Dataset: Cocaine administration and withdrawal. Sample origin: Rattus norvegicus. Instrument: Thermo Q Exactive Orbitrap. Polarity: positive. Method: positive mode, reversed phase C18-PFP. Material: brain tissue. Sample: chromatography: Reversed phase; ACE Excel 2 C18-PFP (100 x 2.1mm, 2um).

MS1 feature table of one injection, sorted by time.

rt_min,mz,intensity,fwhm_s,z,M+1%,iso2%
0.65,794.9,5.6e4,3,-,-,-
0.65,807.8,5.5e4,3,1,71,-
0.65,952.8,5.4e4,3,1,87,-
0.65,955.7,5.4e4,3,-,-,-
0.65,927.7,5.3e4,4,-,-,-
0.65,846.2,4.9e4,4,-,-,-
0.65,718.0,4.9e4,4,-,-,-
0.65,660.8,4.8e4,3,-,-,-
0.65,947.2,4.8e4,3,1,81,-
0.65,792.9,4.8e4,3,-,-,-
0.65,855.9,4.7e4,3,-,-,-
0.65,789.8,4.7e4,3,-,-,-
0.65,670.1,4.6e4,2,-,-,-
0.65,839.8,4.6e4,3,1,68,-
0.65,945.8,4.5e4,3,-,-,-
0.65,811.1,4.5e4,3,-,-,-
0.65,645.3,4.5e4,4,-,-,-
0.65,613.4,4.4e4,2,-,-,-
0.65,753.7,4.3e4,3,-,-,-
0.65,190.3,4.3e4,2,-,-,-
0.65,777.2,4.3e4,4,-,-,-
0.65,733.2,4.3e4,3,-,-,-
0.65,763.4,4.2e4,4,1,73,-
0.65,203.1,4.2e4,2,-,-,-
0.65,695.5,4.1e4,3,-,-,-
0.65,888.7,4.1e4,3,-,-,-
0.65,826.7,4.1e4,3,1,81,-
0.65,524.9,4.0e4,2,-,-,-
0.65,722.7,3.9e4,3,-,-,-
0.65,579.7,3.8e4,4,-,-,-
0.65,727.9,3.7e4,1,-,-,-
0.65,776.2,3.7e4,3,-,-,-
0.65,851.0,3.7e4,3,-,-,-
0.65,545.5,3.6e4,3,-,-,-
0.65,824.1,3.6e4,4,-,-,-
0.65,680.6,3.6e4,5,-,-,-
0.65,683.8,3.6e4,4,-,-,-
0.65,937.4,3.6e4,1,1,65,-
0.65,911.5,3.6e4,2,-,-,-
0.65,667.2,3.5e4,2,-,-,-
